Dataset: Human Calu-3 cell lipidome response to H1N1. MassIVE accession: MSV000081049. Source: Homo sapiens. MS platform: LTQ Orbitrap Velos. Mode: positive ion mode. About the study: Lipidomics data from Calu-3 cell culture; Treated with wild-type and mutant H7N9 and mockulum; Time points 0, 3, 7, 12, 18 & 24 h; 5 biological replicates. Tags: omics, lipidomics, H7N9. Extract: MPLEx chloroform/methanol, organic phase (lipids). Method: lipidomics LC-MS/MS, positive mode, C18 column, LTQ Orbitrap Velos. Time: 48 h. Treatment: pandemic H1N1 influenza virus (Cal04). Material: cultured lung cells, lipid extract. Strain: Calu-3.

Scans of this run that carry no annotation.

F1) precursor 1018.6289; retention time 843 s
mz[509.5230]=2
mz[531.3081]=87
mz[532.3202]=100
mz[899.2882]=3
mz[963.3871]=2
mz[972.7324]=3
mz[983.3662]=6
mz[996.5530]=5
mz[1010.7339]=3

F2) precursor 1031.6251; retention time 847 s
mz[125.1405]=5
mz[209.8708]=4
mz[225.9308]=6
mz[245.8933]=6
mz[254.7349]=7
mz[406.9141]=6
mz[430.7214]=6
mz[489.1457]=6
mz[503.1596]=14
mz[505.1365]=9
mz[507.1561]=10
mz[529.1752]=15
mz[545.2087]=9
mz[547.1776]=7
mz[563.2168]=10
mz[807.2360]=13
mz[856.1297]=6
mz[863.2996]=47
mz[864.3109]=18
mz[918.3683]=11
mz[919.3655]=100
mz[920.3634]=47
mz[975.4290]=99
mz[976.4286]=41
mz[1022.9078]=5

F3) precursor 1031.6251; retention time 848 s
mz[503.2671]=2
mz[528.2249]=3
mz[529.2308]=5
mz[918.4723]=4
mz[919.4501]=10
mz[920.3668]=4
mz[927.5780]=2
mz[973.6329]=3
mz[974.5559]=50
mz[975.4437]=100
mz[976.3757]=37
mz[994.0762]=3
mz[1012.8262]=3
mz[1013.7938]=21
mz[1014.6860]=14

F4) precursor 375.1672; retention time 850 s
mz[263.0431]=45
mz[319.1047]=100
mz[375.1667]=58

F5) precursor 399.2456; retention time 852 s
mz[98.9829]=26
mz[101.0587]=3
mz[101.0947]=23
mz[111.0423]=5
mz[124.9980]=12
mz[129.0529]=3
mz[143.0083]=37
mz[199.0698]=100
mz[243.0949]=4
mz[299.1572]=11

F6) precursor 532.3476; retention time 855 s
mz[319.1037]=2
mz[320.1079]=2
mz[375.1662]=46
mz[376.1699]=100
mz[431.2275]=25
mz[432.2310]=95
mz[487.2919]=3
mz[488.2927]=40

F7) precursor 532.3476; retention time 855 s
mz[431.2715]=8
mz[432.2818]=20
mz[487.3464]=18
mz[488.3249]=100
mz[488.9297]=3

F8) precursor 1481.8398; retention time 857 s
mz[624.3362]=3
mz[877.3916]=8
mz[975.5239]=4
mz[995.5778]=100
mz[997.6102]=10
mz[1214.5432]=6
mz[1361.9629]=18
mz[1425.8075]=47
mz[1426.7662]=9
mz[1427.6678]=10

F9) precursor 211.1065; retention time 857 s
mz[91.0530]=53
mz[95.0845]=11
mz[98.9829]=100
mz[99.0431]=3
mz[109.0639]=6
mz[109.1000]=4
mz[119.0588]=4
mz[123.0789]=6
mz[123.1152]=8
mz[125.0957]=5
mz[137.1047]=7
mz[147.1144]=4
mz[151.1095]=8
mz[155.0820]=4
mz[165.0900]=4
mz[168.1351]=8
mz[169.1207]=5
mz[183.0775]=7
mz[193.1191]=10
mz[193.1546]=4
mz[194.1492]=4

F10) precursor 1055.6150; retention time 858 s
mz[114.9433]=15
mz[128.0221]=13
mz[186.9485]=14
mz[319.1035]=15
mz[323.7270]=14
mz[417.7056]=14
mz[547.2250]=100
mz[567.8799]=14
mz[777.5310]=15
mz[999.1606]=17
mz[999.4211]=27

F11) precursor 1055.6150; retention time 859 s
mz[523.6838]=6
mz[531.4932]=3
mz[547.3614]=100
mz[568.1708]=4
mz[571.5855]=2
mz[586.2833]=13
mz[588.2208]=6
mz[793.2550]=17
mz[811.9556]=6
mz[852.4760]=7
mz[963.8003]=4
mz[995.8093]=37
mz[996.5730]=14
mz[997.5366]=15
mz[999.6866]=7
mz[1000.7234]=9
mz[1013.5863]=7
mz[1017.7620]=3
mz[1037.5325]=13
mz[1038.2721]=2

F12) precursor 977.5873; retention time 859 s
mz[103.9988]=3
mz[104.1427]=4
mz[127.1226]=4
mz[233.1467]=4
mz[245.1812]=4
mz[274.1502]=4
mz[284.7306]=4
mz[320.1090]=12
mz[321.1119]=9
mz[327.9808]=3
mz[375.1669]=48
mz[376.1698]=100
mz[377.1720]=80
mz[378.1754]=39
mz[379.1814]=5
mz[380.6709]=3
mz[431.2261]=10
mz[432.2307]=33
mz[433.2343]=44
mz[434.2371]=19
mz[435.2423]=6
mz[475.0534]=4
mz[488.2945]=4
mz[490.2982]=6
mz[543.0389]=4
mz[680.3903]=3
mz[746.0628]=5

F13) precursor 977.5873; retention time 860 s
mz[262.9963]=7
mz[263.9642]=3
mz[319.1425]=7
mz[320.2958]=6
mz[321.1379]=12
mz[322.3627]=9
mz[375.1415]=29
mz[376.1920]=39
mz[377.1889]=34
mz[378.2351]=27
mz[379.2862]=7
mz[431.1982]=19
mz[432.2274]=68
mz[433.3147]=41
mz[434.2554]=28
mz[435.4653]=7
mz[487.3283]=24
mz[488.2635]=79
mz[489.2847]=100
mz[490.3235]=99
mz[491.2818]=25
mz[531.2266]=4
mz[787.5370]=3
mz[889.5486]=4
mz[922.5482]=4
mz[935.6329]=4
mz[949.8145]=3
mz[961.1759]=19

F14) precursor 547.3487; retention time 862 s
mz[474.9344]=2
mz[487.3203]=100
mz[488.4649]=6
mz[491.3162]=5
mz[529.3757]=6
mz[538.6303]=20

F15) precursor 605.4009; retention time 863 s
mz[93.0685]=17
mz[95.0842]=100
mz[97.0999]=55
mz[107.0839]=14
mz[109.0996]=71
mz[111.1155]=33
mz[118.0847]=24
mz[121.0994]=41
mz[123.1151]=35
mz[125.1295]=9
mz[135.1148]=32
mz[137.1304]=11
mz[149.1297]=20
mz[163.1447]=10
mz[204.9271]=8
mz[247.2387]=10
mz[265.2480]=21
mz[293.0289]=8
mz[375.1648]=12
mz[390.7397]=7
mz[485.0705]=14
mz[493.1015]=17
mz[507.1481]=10
mz[529.1694]=11
mz[545.2085]=16
mz[549.1617]=37
mz[563.2133]=52
mz[564.2202]=22

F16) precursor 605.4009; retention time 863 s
mz[133.1053]=5
mz[137.1700]=14
mz[149.0507]=8
mz[165.1571]=11
mz[217.1070]=5
mz[247.1705]=26
mz[248.2410]=10
mz[249.1467]=6
mz[265.2534]=100
mz[267.2320]=43
mz[274.2155]=5
mz[530.2090]=19
mz[531.6017]=12
mz[532.6079]=7
mz[543.2612]=6
mz[545.3533]=7
mz[546.3505]=49
mz[547.3178]=10
mz[548.3428]=13
mz[549.1295]=31
mz[550.2510]=59
mz[562.4214]=25
mz[563.4633]=8
mz[565.3821]=13
mz[577.2121]=4
mz[587.2955]=24
mz[588.3953]=18
mz[591.2297]=6

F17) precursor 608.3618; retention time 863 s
mz[104.0695]=12
mz[108.8918]=7
mz[122.0794]=100
mz[133.0840]=17
mz[183.0054]=7
mz[257.8335]=7
mz[263.0382]=8
mz[289.3042]=6
mz[372.0426]=8
mz[424.3203]=8
mz[435.7109]=9
mz[493.1415]=8
mz[504.2957]=8
mz[549.2014]=14
mz[550.2115]=76
mz[566.2253]=10
mz[568.2249]=35

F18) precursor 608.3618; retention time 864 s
mz[184.0451]=8
mz[226.1444]=3
mz[375.2783]=5
mz[405.2915]=15
mz[423.1875]=5
mz[449.3451]=15
mz[474.5274]=5
mz[505.4113]=7
mz[524.4854]=13
mz[528.5739]=8
mz[532.5664]=8
mz[545.3163]=3
mz[546.6456]=6
mz[548.4009]=14
mz[549.1675]=39
mz[550.1942]=81
mz[551.3064]=44
mz[552.5146]=36
mz[553.2216]=100
mz[563.3690]=6
mz[565.8044]=4
mz[571.2456]=8
mz[590.3943]=8
mz[591.4411]=28
mz[593.0303]=6
mz[599.7513]=13

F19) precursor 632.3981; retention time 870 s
mz[146.1145]=7
mz[151.0816]=3
mz[274.9568]=4
mz[293.1780]=5
mz[349.4074]=7
mz[350.1781]=5
mz[380.1241]=4
mz[396.3892]=7
mz[427.3133]=8
mz[469.6523]=9
mz[487.4100]=5
mz[488.3714]=11
mz[508.4224]=8
mz[544.2164]=3
mz[547.3316]=18
mz[549.5466]=4
mz[556.3538]=5
mz[560.2896]=6
mz[561.4528]=5
mz[568.3193]=4
mz[572.3604]=20
mz[574.1305]=3
mz[576.8562]=7
mz[587.1948]=5
mz[592.0973]=5
mz[614.4840]=100
mz[615.4568]=45
mz[623.1718]=3

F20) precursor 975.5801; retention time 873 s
mz[262.9969]=5
mz[319.0382]=10
mz[320.1011]=7
mz[321.1041]=2
mz[375.1548]=44
mz[376.1895]=54
mz[377.2293]=18
mz[431.2356]=31
mz[432.2576]=40
mz[433.2557]=17
mz[487.3051]=54
mz[488.2943]=100
mz[489.3034]=56

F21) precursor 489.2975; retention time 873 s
mz[264.0480]=2
mz[319.1041]=7
mz[320.1075]=18
mz[321.1105]=18
mz[360.8548]=2
mz[375.1631]=12
mz[376.1700]=53
mz[377.1723]=100
mz[401.1757]=2
mz[432.2282]=3
mz[433.2337]=11

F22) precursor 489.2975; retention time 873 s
mz[376.2207]=7
mz[377.1831]=10
mz[431.2608]=3
mz[432.3489]=30
mz[433.2600]=100

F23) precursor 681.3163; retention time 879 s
mz[195.1155]=100
mz[502.5227]=12
mz[507.5119]=17
mz[531.6003]=9
mz[548.7664]=14
mz[597.4528]=15
mz[619.6014]=22
mz[639.2078]=7
mz[647.1832]=15
mz[649.7085]=22
mz[662.8160]=27
mz[664.3479]=18
mz[672.5743]=17

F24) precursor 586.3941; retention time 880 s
mz[221.2072]=2
mz[371.4359]=2
mz[415.1297]=3
mz[431.3172]=7
mz[441.3256]=3
mz[487.3106]=75
mz[499.2307]=2
mz[501.2373]=6
mz[511.2400]=4
mz[525.2382]=33
mz[526.3058]=100
mz[527.3323]=17
mz[528.3502]=6
mz[530.2621]=7
mz[531.2849]=5
mz[542.4716]=2
mz[543.5302]=5
mz[545.3300]=52
mz[546.1989]=5
mz[547.0494]=8
mz[548.1768]=3
mz[551.5363]=4
mz[563.3019]=6
mz[564.2758]=4
mz[568.0697]=22
mz[569.3474]=93
mz[577.2018]=3
mz[578.0645]=4

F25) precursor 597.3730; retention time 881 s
mz[131.9335]=5
mz[227.2359]=17
mz[249.0029]=7
mz[313.3817]=29
mz[362.2197]=13
mz[392.1814]=16
mz[417.2224]=11
mz[451.4497]=10
mz[484.9996]=24
mz[521.1203]=4
mz[537.4510]=26
mz[540.2362]=30
mz[541.2019]=100
mz[554.4351]=5
mz[579.2946]=12
mz[580.3466]=23

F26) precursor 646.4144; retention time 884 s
mz[189.1781]=42
mz[261.3090]=36
mz[282.8802]=60
mz[452.9218]=43
mz[458.6607]=10
mz[476.8623]=46
mz[492.4020]=50
mz[502.4335]=41
mz[506.5093]=21
mz[524.3411]=33
mz[531.3605]=33
mz[545.4460]=54
mz[551.0869]=21
mz[569.3467]=42
mz[570.6271]=46
mz[585.1259]=15
mz[586.3511]=41
mz[592.3760]=12
mz[603.5284]=38
mz[604.2180]=19
mz[608.9934]=23
mz[612.2662]=28
mz[614.7189]=17
mz[615.7222]=15
mz[616.3625]=64
mz[628.5352]=100
mz[629.4199]=79

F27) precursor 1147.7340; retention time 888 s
mz[501.5421]=16
mz[547.4359]=55
mz[573.4472]=64
mz[616.4609]=67
mz[617.3081]=98
mz[635.4700]=22
mz[661.4595]=46
mz[681.4153]=41
mz[841.6422]=79
mz[913.3202]=100
mz[1035.8311]=47
mz[1060.7614]=46
mz[1104.0544]=17
mz[1126.1846]=55
mz[1138.4144]=50
mz[1145.6803]=60

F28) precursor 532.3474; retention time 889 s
mz[319.1049]=5
mz[375.1667]=100
mz[431.2280]=85
mz[487.2897]=29
mz[532.3464]=6

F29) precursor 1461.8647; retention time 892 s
mz[275.8867]=9
mz[406.6984]=24
mz[589.1342]=51
mz[790.8723]=57
mz[954.5107]=21
mz[1011.3755]=33
mz[1097.8174]=32
mz[1135.8429]=63
mz[1161.6639]=46
mz[1177.6899]=40
mz[1357.6663]=57
mz[1371.5200]=41
mz[1375.1929]=48
mz[1376.6067]=100
mz[1378.5974]=14
mz[1400.0681]=25
mz[1405.1359]=100
mz[1432.9330]=86

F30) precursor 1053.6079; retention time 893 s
mz[377.3322]=6
mz[490.6963]=4
mz[525.2334]=20
mz[550.1112]=14
mz[551.2858]=6
mz[566.6225]=6
mz[585.3138]=29
mz[623.1924]=14
mz[680.9818]=5
mz[941.7200]=8
mz[979.5343]=14
mz[995.5010]=6
mz[997.5734]=100
mz[998.2051]=5
mz[1009.5087]=15
mz[1022.8386]=28
mz[1025.0551]=4
mz[1034.5787]=13
mz[1040.2592]=9

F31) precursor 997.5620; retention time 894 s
mz[227.7569]=2
mz[298.9682]=3
mz[325.2393]=3
mz[327.2954]=2
mz[374.1293]=3
mz[375.1512]=10
mz[509.2709]=57
mz[510.2741]=100
mz[511.2768]=60
mz[531.2524]=3
mz[732.4952]=3

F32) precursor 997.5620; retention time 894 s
mz[509.3218]=45
mz[510.2880]=100
mz[511.3284]=52
mz[940.6096]=2
mz[941.5220]=3

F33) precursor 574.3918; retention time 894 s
mz[123.8456]=4
mz[317.0875]=3
mz[324.0807]=4
mz[351.9409]=3
mz[352.1748]=4
mz[375.1661]=100
mz[388.1259]=4
mz[414.4554]=4
mz[431.2263]=57
mz[439.3409]=4
mz[462.3137]=4
mz[487.2893]=15
mz[506.7914]=4
mz[562.9205]=4

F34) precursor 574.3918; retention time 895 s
mz[171.1452]=2
mz[431.1668]=10
mz[432.1736]=2
mz[471.5385]=2
mz[477.4068]=3
mz[487.3857]=100
mz[488.3459]=2
mz[514.4587]=3
mz[516.4630]=3
mz[530.5620]=4
mz[539.4749]=6
mz[555.8002]=5
mz[556.4160]=15
mz[557.3408]=12

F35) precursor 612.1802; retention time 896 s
mz[149.0425]=23
mz[159.0792]=8
mz[163.0129]=9
mz[215.1384]=14
mz[221.0802]=13
mz[223.0480]=65
mz[223.0772]=10
mz[239.0927]=10
mz[260.9868]=9
mz[271.2007]=16
mz[279.1102]=100
mz[285.0052]=21
mz[286.0060]=13
mz[287.0027]=23
mz[299.0554]=9
mz[300.0593]=8
mz[301.0539]=7
mz[335.1732]=7
mz[355.0649]=10
mz[356.0641]=11
mz[357.0612]=23
mz[375.1458]=16
mz[402.9803]=8
mz[483.0352]=9
mz[500.0981]=18
mz[539.0936]=13
mz[565.1440]=11
mz[571.1955]=7

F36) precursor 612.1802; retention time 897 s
mz[256.8767]=3
mz[262.1150]=3
mz[265.0557]=4
mz[338.0138]=3
mz[355.1704]=11
mz[390.7286]=3
mz[438.7124]=3
mz[466.2811]=4
mz[489.5591]=3
mz[498.3218]=3
mz[501.3741]=2
mz[514.5238]=4
mz[527.0125]=5
mz[534.1970]=4
mz[550.5229]=16
mz[552.0060]=6
mz[554.0442]=6
mz[556.2324]=24
mz[595.1733]=100
mz[602.3563]=6
mz[603.4545]=10

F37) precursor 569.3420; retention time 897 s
mz[121.0636]=6
mz[133.0834]=3
mz[146.9489]=2
mz[184.9829]=2
mz[199.1322]=2
mz[290.8558]=2
mz[337.0198]=4
mz[393.0800]=14
mz[431.2162]=4
mz[457.1522]=3
mz[475.1639]=4
mz[509.2493]=2
mz[510.2732]=20
mz[511.2771]=100
mz[513.2179]=8
mz[531.2247]=10
mz[552.6866]=2
mz[567.3174]=2

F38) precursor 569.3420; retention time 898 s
mz[177.1373]=3
mz[323.0826]=2
mz[327.8121]=2
mz[351.1206]=3
mz[381.0884]=2
mz[393.0902]=10
mz[394.2183]=3
mz[437.6521]=3
mz[439.2208]=3
mz[449.1708]=9
mz[455.2062]=3
mz[457.2115]=5
mz[477.2758]=4
mz[484.1852]=3
mz[493.4216]=2
mz[495.3324]=3
mz[509.4333]=6
mz[510.3658]=13
mz[511.4062]=100
mz[513.3216]=33
mz[514.2529]=5
mz[523.3486]=3
mz[537.5648]=3
mz[538.8964]=6
mz[549.3450]=2
mz[551.5112]=12
mz[552.3332]=6

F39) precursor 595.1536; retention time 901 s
mz[213.0814]=3
mz[215.1208]=3
mz[223.0170]=3
mz[243.1410]=2
mz[271.1854]=9
mz[279.1603]=11
mz[335.1663]=39
mz[389.0782]=8
mz[406.9518]=6
mz[449.3099]=3
mz[483.0577]=14
mz[509.1613]=9
mz[539.1391]=100
mz[565.1844]=39
mz[566.1821]=10
mz[577.4720]=3
mz[578.3395]=3

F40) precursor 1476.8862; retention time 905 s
mz[396.0079]=8
mz[459.2671]=25
mz[494.2537]=17
mz[514.7213]=17
mz[579.8260]=6
mz[879.8179]=52
mz[969.4214]=100
mz[990.8275]=23
mz[993.2247]=61
mz[1198.7251]=16
mz[1203.4290]=15
mz[1217.7120]=28
mz[1271.9867]=11
mz[1347.0040]=51
mz[1390.2849]=16
mz[1391.6228]=29
mz[1392.4832]=54
mz[1394.8977]=64
mz[1397.8826]=20
mz[1409.7365]=18
mz[1432.9071]=57
mz[1458.8248]=26

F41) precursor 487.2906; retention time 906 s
mz[319.1046]=18
mz[375.1666]=100
mz[431.2279]=14

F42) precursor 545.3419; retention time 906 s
mz[167.9960]=14
mz[184.0963]=3
mz[345.1610]=11
mz[371.2632]=16
mz[405.4758]=3
mz[429.1405]=28
mz[431.4685]=26
mz[482.5071]=6
mz[499.2527]=17
mz[519.1660]=6
mz[526.6225]=22
mz[527.4606]=100
mz[528.5403]=49
mz[529.3277]=22
mz[536.3755]=50

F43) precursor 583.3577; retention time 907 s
mz[184.1713]=4
mz[204.1748]=5
mz[269.0924]=4
mz[314.1875]=4
mz[321.2890]=4
mz[325.9112]=3
mz[359.1988]=4
mz[371.4288]=4
mz[437.1039]=5
mz[449.1890]=7
mz[473.3004]=50
mz[474.2046]=5
mz[482.4351]=4
mz[484.2403]=5
mz[499.4352]=4
mz[505.3520]=4
mz[517.5162]=4
mz[521.1200]=8
mz[523.3408]=14
mz[525.2454]=100
mz[526.0509]=7
mz[537.5405]=4
mz[539.1083]=6
mz[540.2715]=5
mz[564.4521]=4
mz[565.3830]=38
mz[566.4736]=35
mz[570.0172]=6

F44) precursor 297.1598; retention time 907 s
mz[91.0531]=100
mz[105.0685]=4
mz[117.0683]=4
mz[129.0682]=17
mz[141.0679]=4
mz[167.0832]=14
mz[181.0985]=31
mz[193.0983]=51
mz[205.0981]=63
mz[219.1135]=47
mz[297.1600]=13

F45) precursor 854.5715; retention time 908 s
mz[91.0530]=6
mz[107.0837]=3
mz[117.0896]=7
mz[119.0479]=4
mz[121.0630]=41
mz[131.0685]=10
mz[133.0840]=96
mz[135.0787]=9
mz[135.1151]=4
mz[147.0782]=34
mz[149.0940]=19
mz[149.1299]=2
mz[163.1096]=12
mz[165.0882]=17
mz[175.0941]=3
mz[177.1097]=9
mz[177.1245]=5
mz[184.0705]=8
mz[191.1021]=3
mz[191.1390]=2
mz[209.1148]=3
mz[247.2020]=100
mz[273.2170]=4
mz[291.2274]=55
mz[324.1858]=2
mz[531.2572]=7
mz[566.3600]=3
mz[767.4467]=3

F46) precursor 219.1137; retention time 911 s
mz[91.0724]=100
mz[123.0330]=3
mz[135.0683]=3
mz[141.0494]=45
mz[145.1754]=10
mz[177.0914]=2
mz[178.1196]=18
mz[191.2105]=3
mz[201.1722]=15
mz[202.1654]=8

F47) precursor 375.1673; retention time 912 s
mz[263.0429]=45
mz[319.1046]=100
mz[375.1665]=56

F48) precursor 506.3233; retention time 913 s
mz[449.2821]=2
mz[488.2732]=14
mz[489.3016]=100
mz[490.0282]=4

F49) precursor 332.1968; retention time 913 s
mz[91.0530]=46
mz[119.0838]=54
mz[136.1099]=54
mz[240.2648]=38
mz[248.1977]=26
mz[282.0510]=11
mz[290.2430]=100

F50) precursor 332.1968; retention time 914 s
mz[136.0808]=63
mz[149.1167]=14
mz[159.1206]=5
mz[160.1741]=18
mz[175.1597]=20
mz[183.1760]=10
mz[204.1261]=4
mz[208.0413]=5
mz[212.2449]=71
mz[219.1029]=69
mz[243.2216]=20
mz[253.0469]=5
mz[254.0900]=5
mz[255.1487]=14
mz[257.0910]=9
mz[266.1793]=15
mz[269.1895]=17
mz[274.1688]=12
mz[275.0927]=8
mz[276.0732]=34
mz[282.0328]=4
mz[286.2770]=5
mz[287.1115]=5
mz[290.2648]=99
mz[293.1985]=5
mz[297.1611]=81
mz[314.1699]=100
mz[315.2300]=70

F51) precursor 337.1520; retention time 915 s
mz[99.0466]=4
mz[125.1363]=4
mz[163.0157]=2
mz[175.1765]=5
mz[191.1771]=4
mz[209.1751]=4
mz[233.2552]=3
mz[235.1246]=4
mz[237.2729]=4
mz[245.2658]=2
mz[249.0036]=3
mz[255.0956]=4
mz[259.2416]=7
mz[263.1051]=2
mz[274.3086]=5
mz[277.2032]=18
mz[279.2464]=5
mz[281.1665]=7
mz[283.2985]=11
mz[287.2159]=3
mz[291.2650]=8
mz[292.9164]=3
mz[295.3521]=11
mz[295.9770]=5
mz[301.2171]=12
mz[305.3030]=7
mz[306.7709]=5
mz[319.2276]=100
